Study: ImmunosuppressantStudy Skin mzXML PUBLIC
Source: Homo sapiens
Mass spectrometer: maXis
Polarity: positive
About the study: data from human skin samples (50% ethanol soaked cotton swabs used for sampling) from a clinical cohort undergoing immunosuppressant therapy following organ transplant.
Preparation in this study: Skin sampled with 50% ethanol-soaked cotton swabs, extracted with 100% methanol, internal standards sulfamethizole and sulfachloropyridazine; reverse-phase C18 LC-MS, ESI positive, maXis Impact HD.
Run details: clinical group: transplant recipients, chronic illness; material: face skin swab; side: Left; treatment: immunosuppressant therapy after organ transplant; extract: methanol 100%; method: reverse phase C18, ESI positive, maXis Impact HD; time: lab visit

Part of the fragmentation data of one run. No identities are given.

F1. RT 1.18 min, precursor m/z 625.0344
vs, above 60% of base peak	622.0280
s, 25-60%	623.0311
m, 5-25%	477.9881 540.0051 541.0074 558.0157
w, below 5%	269.9357 287.9454 289.9445 290.9275 291.9395 309.9501 331.9529 351.9610 353.9559 393.9701 413.9755 415.9716 455.9856 475.9934 478.9944 559.0178

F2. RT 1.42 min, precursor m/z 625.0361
vs, above 60% of base peak	622.0285
s, 25-60%	623.0316
m, 5-25%	477.9879 540.0048 558.0159
w, below 5%	269.9359 274.9311 287.9448 289.9432 331.9544 349.9657 351.9601 393.9703 395.9684 413.9774 415.9725 455.9878 457.9867 475.9936 478.9887 541.0081 559.0200

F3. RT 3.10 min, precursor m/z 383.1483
vs, above 60% of base peak	248.1396 249.1424
m, 5-25%	133.1004 135.1144 145.0698 149.0591 150.0660 151.0742 225.1076 250.1456 251.0878 267.1211 270.9055 365.2012 381.1887 381.2236
w, below 5%	91.0577 105.0745 165.0778 187.0628 231.1374 270.0441

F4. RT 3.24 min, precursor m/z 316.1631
vs, above 60% of base peak	107.0503
s, 25-60%	133.0658
m, 5-25%	77.0401 105.0723 108.0545 109.0641 111.0787 132.0526 133.1001 134.0703 147.0441 147.0804 211.0760 238.0969
w, below 5%	103.0560 111.0437 121.0666 145.1010 148.0844 149.0983 165.0729 199.0733

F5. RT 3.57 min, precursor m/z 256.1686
vs, above 60% of base peak	165.0694 167.0868
s, 25-60%	152.0634 168.0886
m, 5-25%	94.0714 95.0881 96.0518 105.0720 117.0747 126.0624 141.0737 147.1175 152.0411 153.0650 154.0786 166.0758 166.9742 169.0640 180.0938 183.1479 201.1127 212.1644

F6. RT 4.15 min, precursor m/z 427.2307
vs, above 60% of base peak	427.2291
m, 5-25%	99.0445 105.0702 107.0860 109.0665 123.0834 125.0955 127.0757 127.1163 149.0577 149.0942 151.0388 165.0526 167.0680 173.1364 177.0527 177.0919 184.0723 205.1274 211.0909 275.1283 425.2494

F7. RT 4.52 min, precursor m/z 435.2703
vs, above 60% of base peak	435.2711
s, 25-60%	433.2604
m, 5-25%	109.1016 139.0845 141.0903 147.0867 167.0667 171.1028 177.1659 189.1140 191.1111 199.0816 205.1182 217.0419 227.1278 229.1429 233.0764 305.1679 318.1753 333.2079 403.2390 433.2195

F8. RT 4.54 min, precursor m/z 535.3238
vs, above 60% of base peak	533.3050 535.3203
m, 5-25%	107.0881 147.1214 175.1097 193.1195 207.1142 223.0920 223.1333 225.1062 249.1430 251.1214 277.1781 291.1566 293.1788 309.1689 361.2078 393.2244 417.2264 419.2348 477.2764 533.3677

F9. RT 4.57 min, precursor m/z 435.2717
vs, above 60% of base peak	435.2711
m, 5-25%	125.0974 149.0601 189.1122 227.1287 229.1445 245.1394 319.1874 335.1818 399.2372 433.2203 433.2550
w, below 5%	93.0690 107.0876 109.0673 109.1019 123.0803 131.0498 149.0820 155.1047 173.1162 267.1264

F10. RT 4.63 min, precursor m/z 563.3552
vs, above 60% of base peak	563.3564
s, 25-60%	561.3327
m, 5-25%	151.1119 193.1611 201.0887 219.1036 247.1120 247.1339 279.1599 291.1578 293.1719 339.2033 351.1703 363.2177 365.1822 371.1514 443.2847 447.2774 449.2828 454.3549 505.3149 545.2748

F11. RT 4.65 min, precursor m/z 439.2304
vs, above 60% of base peak	439.2318
m, 5-25%	77.0326 81.0710 105.0741 125.0993 147.1208 183.1130 184.0736 200.0439 209.1442 214.1329 223.1369 235.0754 251.1189 267.1221 277.1394 288.1471 290.1755 317.0720 401.2431 436.2794 437.2489

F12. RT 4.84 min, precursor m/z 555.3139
vs, above 60% of base peak	555.3123
s, 25-60%	367.2106
m, 5-25%	81.0727 91.0539 105.0697 111.0820 123.0824 125.0948 149.0973 151.1125 153.0924 155.1078 189.1138 209.1519 227.1266 245.1342 261.1555 277.2241 395.2025 396.2074 409.2166 451.3077

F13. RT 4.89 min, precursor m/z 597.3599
vs, above 60% of base peak	597.3599
s, 25-60%	595.3458
m, 5-25%	125.0623 135.0839 137.0955 153.0546 167.1039 177.0934 193.1195 195.1047 211.0952 221.1157 279.1576 305.1752 351.2129 353.2295 357.2440 359.2153 379.2157 409.1857 409.2170 410.2131

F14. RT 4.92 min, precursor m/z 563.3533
vs, above 60% of base peak	563.3534
s, 25-60%	227.1276 561.3370
m, 5-25%	95.0532 95.0852 125.0582 125.0963 127.1145 153.0915 165.0949 171.1033 175.0967 177.0998 213.1092 228.1270 347.2146 355.2157 383.2971 392.2540 401.2114 505.3091 560.3385

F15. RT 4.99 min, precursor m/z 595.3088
vs, above 60% of base peak	595.3080
s, 25-60%	209.0803 227.1267 407.2054 409.2155 593.3257
m, 5-25%	97.0661 107.0879 141.0950 147.1166 213.1634 228.1326 279.1609 293.1761 351.1788 395.2611 397.2193 408.2051 409.1829 425.2154 435.1965 453.2296

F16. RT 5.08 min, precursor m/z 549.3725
vs, above 60% of base peak	549.3750
s, 25-60%	547.3569
m, 5-25%	125.0974 141.0903 151.1147 153.0930 163.1161 189.1084 193.1224 209.1176 251.1825 265.1396 291.1554 301.1459 307.1542 333.2069 375.2537 410.2353 421.2552 489.2959 546.3470 547.2711

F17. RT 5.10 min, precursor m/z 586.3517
vs, above 60% of base peak	227.1277
s, 25-60%	125.0960 153.0912 189.1112 383.2063 401.2208
m, 5-25%	107.0878 123.0827 157.0879 171.1048 175.0934 195.1385 199.0964 213.1118 228.1296 235.0996 245.1381 365.1960 397.2200 415.2290 558.0149 571.3159

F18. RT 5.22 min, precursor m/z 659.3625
vs, above 60% of base peak	227.1273
s, 25-60%	189.1113 245.1392 415.2346 453.2467 471.2547
m, 5-25%	109.1026 125.0962 184.1031 187.1149 207.1099 211.0982 221.1561 283.1546 297.1795 345.1650 397.2194 477.2526 483.2577 624.3384 641.3516 657.3389

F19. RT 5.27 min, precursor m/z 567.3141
vs, above 60% of base peak	567.3127
s, 25-60%	379.2100 565.3374
m, 5-25%	109.1027 121.1025 125.0928 133.0994 181.0859 184.0707 209.1541 211.0927 217.1389 225.1095 233.1617 349.1947 353.0893 389.2273 395.2083 407.2034 409.2173 564.3583 565.3656

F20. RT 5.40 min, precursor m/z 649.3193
vs, above 60% of base peak	649.3217
s, 25-60%	227.1333 461.2124 475.2309 647.3398
m, 5-25%	99.0500 125.0967 189.1110 192.1302 207.1388 223.0963 244.0693 245.1438 249.1100 263.1965 289.1404 379.1644 423.2016 455.2533 459.1914 533.3766 647.2953

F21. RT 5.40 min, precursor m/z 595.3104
vs, above 60% of base peak	595.3104
s, 25-60%	407.2047 593.3233
m, 5-25%	125.0969 127.0761 133.1037 139.1128 141.0901 155.0765 165.1286 167.1116 183.1103 189.1167 193.1239 221.1118 231.1774 338.2068 407.2538 409.2219 421.2207 449.2241 579.3035

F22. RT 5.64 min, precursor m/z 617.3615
vs, above 60% of base peak	189.1131 227.1282
s, 25-60%	125.0974 228.1324 397.2212 411.2359 413.2488 415.2307 455.9848 477.9917 540.0019 615.3439 617.3569
m, 5-25%	97.1048 153.0942 171.1064 267.1606 333.2030 398.2219 475.9925 549.3057 615.3850

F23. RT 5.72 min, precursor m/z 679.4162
vs, above 60% of base peak	679.4158
m, 5-25%	184.0733 195.0994 213.1662 227.1285 247.1329 249.1099 305.1931 307.2068 491.3098 677.3711
w, below 5%	93.0726 95.0862 97.0674 123.0853 181.1260 205.1241 287.1639 297.1848 508.3360 677.1898 677.4612

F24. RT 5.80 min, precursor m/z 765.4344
vs, above 60% of base peak	765.4354
m, 5-25%	151.1143 175.0939 183.0998 209.1497 227.1257 251.1320 267.1637 331.2260 333.2042 351.2156 363.1792 381.2337 399.2405 415.2458 437.2162 465.2651 491.2494 577.3365 762.4275 762.4413 763.4271

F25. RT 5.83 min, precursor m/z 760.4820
vs, above 60% of base peak	227.1293
s, 25-60%	189.1125 293.2141 415.2320
m, 5-25%	125.0960 153.0947 171.1025 184.0731 191.0723 193.1192 228.1318 239.1275 245.1373 275.1994 381.2282 397.2204 398.2294 399.2362 416.2334 419.2436 551.3257 569.3284

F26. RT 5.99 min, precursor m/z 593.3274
vs, above 60% of base peak	577.1321
s, 25-60%	149.0234 593.3248
m, 5-25%	95.0864 119.0871 153.0914 161.1004 171.1037 179.1417 189.1157 191.1431 193.0530 201.1267 227.1283 235.1331 237.1927 321.2282 335.2162 534.1122 577.0853 578.1346 591.3538

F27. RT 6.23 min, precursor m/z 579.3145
vs, above 60% of base peak	579.3123
m, 5-25%	133.1027 164.1173 227.1286 301.1383 335.1866 353.1942 369.2241 391.2089 392.2080 393.2278 576.3150 577.3345 577.3803
w, below 5%	121.0977 137.0963 167.1088 209.0809 293.2100 363.2081 365.2262 559.3235

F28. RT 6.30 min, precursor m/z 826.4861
vs, above 60% of base peak	227.1280 245.1384 313.2737
s, 25-60%	189.1125 483.3687
m, 5-25%	125.0961 171.1026 184.0725 228.1324 239.2386 246.1391 247.1439 314.2764 484.3748
w, below 5%	97.1019 109.1016 190.1163 364.2360 379.2162 381.2675 823.4384 823.4857

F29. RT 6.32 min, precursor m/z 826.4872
vs, above 60% of base peak	227.1276 245.1385 313.2738
s, 25-60%	189.1118 483.3665
m, 5-25%	123.0796 143.1062 153.0906 184.0743 228.1300 229.1258 239.2383 246.1432 267.1577 314.2763 319.1976 329.1622 381.2323 484.3694 823.4348 824.4196 824.4899

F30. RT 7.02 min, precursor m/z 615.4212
vs, above 60% of base peak	615.4229
m, 5-25%	125.0961 135.1151 155.1459 184.0781 189.1270 197.1281 209.1182 227.1324 230.1550 241.1644 269.1549 297.2355 317.1678 318.1685 345.2109 397.2195 435.3043 439.3325 498.3282 596.4373 613.4056

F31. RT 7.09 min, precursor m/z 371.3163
vs, above 60% of base peak	324.3262
s, 25-60%	369.2939
m, 5-25%	97.0664 109.1069 111.1213 119.0876 189.0401 197.1226 221.1897 261.1554 325.3299 369.3771
w, below 5%	91.0562 181.1189 195.0979 224.1548 253.2643

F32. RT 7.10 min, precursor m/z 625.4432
vs, above 60% of base peak	622.0285
s, 25-60%	623.0311
m, 5-25%	393.9702 419.3278 437.3407 475.9909 477.9900 540.0048 541.0090 558.0107
w, below 5%	93.0697 137.1313 159.1181 173.1363 175.1513 201.1274 229.1602 241.1583 331.9534 395.3673 455.9886 625.4395

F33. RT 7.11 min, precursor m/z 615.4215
vs, above 60% of base peak	615.4207
m, 5-25%	109.1048 120.0904 153.0905 161.1399 167.0128 187.1092 247.2423 261.1430 303.1919 305.1333 317.1718 318.1691 319.1920 333.1715 339.2452 345.2020 409.3015 434.3615 435.3317 439.3492 613.4129

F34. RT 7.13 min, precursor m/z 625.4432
vs, above 60% of base peak	622.0288
s, 25-60%	623.0313
m, 5-25%	419.3310 437.3409 540.0056 541.0064 558.0172
w, below 5%	199.1504 215.1452 229.1593 237.1658 287.9461 289.9446 331.9512 352.9465 393.9727 438.3480 455.9867 457.9841 475.9943 477.9902 625.4415

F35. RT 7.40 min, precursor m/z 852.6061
vs, above 60% of base peak	852.6064
m, 5-25%	173.1526
w, below 5%	123.1172 163.1101 165.1444 175.0914 199.1070 219.1360 231.1621 235.1577 245.1312 276.2151 354.2466 365.1920 455.3232 481.3467 509.3374 515.3643 521.2972 849.5323 850.5445 850.9702

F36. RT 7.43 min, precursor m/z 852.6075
vs, above 60% of base peak	852.6086
w, below 5%	139.1103 173.1509 181.1214 193.1273 197.1280 213.1081 214.1414 227.1288 312.1935 319.2242 329.2445 334.0771 389.1638 425.2855 493.3570 563.3589 705.4068 835.5297 849.4886 849.5423 850.5328

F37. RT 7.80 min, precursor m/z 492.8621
vs, above 60% of base peak	95.0887 173.1560 217.1450 311.2220
s, 25-60%	97.1028 111.1234 117.0938 123.1172 149.1008 165.1205 189.1469 193.1556 237.2236 307.1055 313.1864 364.1678 371.2383 428.3068 445.2845 445.3184 447.2890 490.3540

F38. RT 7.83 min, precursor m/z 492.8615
vs, above 60% of base peak	173.1534
s, 25-60%	115.1128 117.0943 159.1148 175.1360 273.1653 369.2601 389.2573 447.2895 487.3215
m, 5-25%	79.0574 105.0711 135.1229 163.1129 209.1527 219.1271 249.1163 313.1935 427.3082 445.3086 467.3335 485.3468

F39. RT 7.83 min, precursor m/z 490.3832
vs, above 60% of base peak	97.0949 109.0660 115.1133 117.0952 173.1568 174.1557 175.1352 233.1783 273.1739 371.2431
s, 25-60%	79.0574 87.0829 125.0807 147.0876 159.0797 179.1099 197.1081 223.1516 369.2626 427.2563 447.2911 488.3269

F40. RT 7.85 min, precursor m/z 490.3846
vs, above 60% of base peak	115.1126 117.0915 173.1537
s, 25-60%	85.0305 95.0857 109.1027 115.0758 123.1039 133.1044 149.0957 179.1116 219.1448 311.2274 313.1807 357.0858 390.2726 429.2757 447.2952 455.3571 485.3530 487.3430 488.3080

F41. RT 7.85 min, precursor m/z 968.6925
vs, above 60% of base peak	968.6913
w, below 5%	115.1130 117.0949 125.0983 173.1532 189.1074 195.1089 199.1716 203.1058 253.1463 275.1570 277.2453 285.1394 319.1908 474.3048 475.3356 479.3651 517.3462 906.6032 964.7390 965.6359 966.7194

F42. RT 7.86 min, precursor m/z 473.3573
vs, above 60% of base peak	77.0413 79.0397 95.0496 99.0472 100.0387 109.1103 111.0820 123.0774 147.1183 157.1241 165.0611 189.0893 192.1908 209.1195 247.1683 273.1423 374.0589 413.3792 471.3449
s, 25-60%	112.0857 321.2341 413.2782

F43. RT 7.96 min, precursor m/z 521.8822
vs, above 60% of base peak	117.0922 173.1550 311.2162 447.2932 519.3332 519.3655
s, 25-60%	97.0668 115.0779 115.1145 119.0850 161.0995 163.0704 175.1572 231.2008 291.2234 369.2551 387.2734 429.2781 503.1586 503.6545 520.3268 520.3653

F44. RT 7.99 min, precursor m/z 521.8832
vs, above 60% of base peak	115.1124 117.0910 173.1526 429.2807
s, 25-60%	115.0751 116.1157 133.1021 233.1740 255.1537 311.2230 313.1992 369.2611 371.2387 387.2696 389.2560 427.2986 445.3127 447.2941 487.3256 505.3368 506.3377 519.3618

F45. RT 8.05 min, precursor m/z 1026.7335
vs, above 60% of base peak	1026.7345
w, below 5%	115.1121 173.1582 174.1584 183.1047 201.1268 255.1336 315.1208 466.3611 521.3944 523.4051 531.3674 532.3658 533.3771 561.3719 575.3857 587.3303 588.5760 647.4797 1022.6876 1023.7026 1024.6383

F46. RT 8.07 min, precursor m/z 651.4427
vs, above 60% of base peak	651.4443
m, 5-25%	184.0726 197.0791 211.0941 311.2935 395.2038 396.2089 463.3399 477.3515 491.3368 649.4310
w, below 5%	163.1086 195.1018 227.1264 228.1251 239.2354 249.1487 293.1736 363.2097 456.3773 478.3563 648.4752

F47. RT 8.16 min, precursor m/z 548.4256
vs, above 60% of base peak	173.1541
s, 25-60%	115.1135 117.0927 174.1583 175.1344 231.1972 233.1745 311.2186 341.3027 369.2611 371.2402 505.3375
m, 5-25%	115.0776 227.1273 245.1379 255.1562 329.2306 387.2793 430.2780 485.3413 487.3204 546.3912

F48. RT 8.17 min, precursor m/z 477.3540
vs, above 60% of base peak	477.3536
m, 5-25%	97.0675 120.0890 133.1028 139.0987 148.0748 181.0841 205.1288 208.1346 219.0949 221.1147 227.1980 265.1418 277.1395 293.1548 307.1057 415.3865 475.3349
w, below 5%	175.0784 186.1354 201.1750 261.1490

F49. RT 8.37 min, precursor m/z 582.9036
vs, above 60% of base peak	582.9042
m, 5-25%	173.1545
w, below 5%	115.1132 116.1145 117.0930 149.0963 167.1085 185.1396 195.1021 231.1966 257.1530 293.1731 311.2191 369.2609 371.2405 387.2731 388.2737 427.3056 429.2805 445.3091 485.3457 563.3777

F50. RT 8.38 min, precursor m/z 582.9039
vs, above 60% of base peak	582.9031
m, 5-25%	173.1539
w, below 5%	115.1127 167.1070 173.1302 183.1031 195.1028 231.1953 233.1583 255.1599 293.1797 371.2390 387.2720 427.2989 429.2882 446.3174 447.2941 485.3480 486.3490 487.3245 505.3354 563.3792

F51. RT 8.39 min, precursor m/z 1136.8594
vs, above 60% of base peak	173.1540
s, 25-60%	115.1129 231.1949 1136.8630
m, 5-25%	117.0916 159.1394 174.1552 175.1334 232.2020 233.1757 289.2367 290.2378
w, below 5%	97.0662 118.0890 157.1227 191.1654 291.2165 589.4078 1119.8401 1120.8286 1133.6848 1134.6823

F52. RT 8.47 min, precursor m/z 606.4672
vs, above 60% of base peak	173.1543
s, 25-60%	115.1138 117.0927 231.1956 233.1746
m, 5-25%	97.0660 115.0771 174.1565 175.1348 311.2191 329.2257 369.2644 371.2396 387.2711 427.3003 429.2823 445.3095 447.2910 485.3441 487.3235 503.3540 563.3723

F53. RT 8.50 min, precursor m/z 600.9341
vs, above 60% of base peak	117.0928 173.1540
s, 25-60%	115.1115 231.1964 233.1749 311.2161 345.2019 369.2601 371.2392 427.3027 429.2827
m, 5-25%	115.0775 123.1210 174.1581 175.1335 346.2030 387.2697 445.3133 501.3471 503.3510 543.3814 561.4026

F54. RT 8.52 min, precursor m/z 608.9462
vs, above 60% of base peak	173.1548
s, 25-60%	115.1130 117.0924 231.1964
m, 5-25%	174.1584 175.1333 233.1759 255.1559 289.2383 311.2215 369.2609 371.2396 427.3023 429.2827 445.3101 447.2942 485.3478 487.3289 503.3551 505.3338 543.3831 601.4290

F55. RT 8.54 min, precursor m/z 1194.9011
vs, above 60% of base peak	173.1544 1194.8993
s, 25-60%	115.1130 117.0924 231.1957
m, 5-25%	115.0747 118.0970 173.1199 174.1578 175.1348 175.1560 191.1625 232.2005 233.1756 289.2382 347.2774
w, below 5%	119.0993 157.1260 159.1400 251.1856 291.2178 1069.6881

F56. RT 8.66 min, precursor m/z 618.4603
vs, above 60% of base peak	333.1671 413.9790 475.9978 540.0064 558.0219
s, 25-60%	289.9433 335.1805 393.9696 455.9793 477.9915 616.4327
m, 5-25%	115.0751 117.0902 208.9656 311.9411 315.1590 361.1996 363.2153 394.3488 411.3649 615.4273 616.4681

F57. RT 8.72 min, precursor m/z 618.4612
vs, above 60% of base peak	333.1677 540.0065
s, 25-60%	289.9484 334.1669 335.1863 413.9808 415.9763 475.9926 558.0127
m, 5-25%	145.1043 227.1277 249.1448 331.9484 351.9617 361.1992 393.9710 395.9708 455.9883 477.9880 539.9157 615.4302 616.4214

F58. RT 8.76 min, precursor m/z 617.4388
vs, above 60% of base peak	617.4366
s, 25-60%	333.1665
m, 5-25%	317.1723 331.1518 333.2025 334.1674 361.1981 362.2321 411.3611 615.4213
w, below 5%	151.0679 189.1119 193.0929 228.1323 315.1541 335.1811 346.2081 362.2031 363.2200 393.9747 540.0201 615.5888

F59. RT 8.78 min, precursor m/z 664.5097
vs, above 60% of base peak	173.1543
s, 25-60%	115.1131 117.0927 231.1962
m, 5-25%	174.1570 175.1335 232.1993 233.1757 234.1799 289.2356 311.2195 313.1990 369.2611 371.2413 387.2729 427.3053 429.2832 445.3140 487.3264 601.4305 661.4648 662.4737

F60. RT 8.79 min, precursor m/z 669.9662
vs, above 60% of base peak	669.9667
m, 5-25%	173.1543
w, below 5%	115.1130 117.0939 174.1588 214.1553 231.1962 255.1548 311.2215 313.1982 369.2618 371.2409 387.2697 417.2276 427.3026 429.2825 445.3137 485.3430 487.3253 503.3583 543.3859 561.3914

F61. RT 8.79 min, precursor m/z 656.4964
vs, above 60% of base peak	173.1536
s, 25-60%	117.0923
m, 5-25%	115.1125 159.1350 174.1593 175.1326 175.1585 231.1961 233.1744 311.2192 313.1993 369.2662 371.2361 387.2716 399.2147 401.2323 402.2354 403.2467 427.3071 429.2792 445.3169 543.3886

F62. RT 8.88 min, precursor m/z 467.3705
vs, above 60% of base peak	467.3700
m, 5-25%	211.1323
w, below 5%	95.0902 109.1027 119.0872 137.0590 141.0927 150.0685 151.0092 151.0804 177.1119 188.0885 193.1279 237.1082 279.0792 311.1846 323.1860 365.1882 387.2062

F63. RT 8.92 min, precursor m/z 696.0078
vs, above 60% of base peak	173.1545
s, 25-60%	115.1129 117.0923 231.1963
m, 5-25%	174.1585 175.1325 232.1979 233.1753 289.2387 291.2143 311.2213 347.2755 369.2661 371.2368 377.2351 415.2098 427.3044 429.2800 445.3112 503.3523 543.3912 679.4608
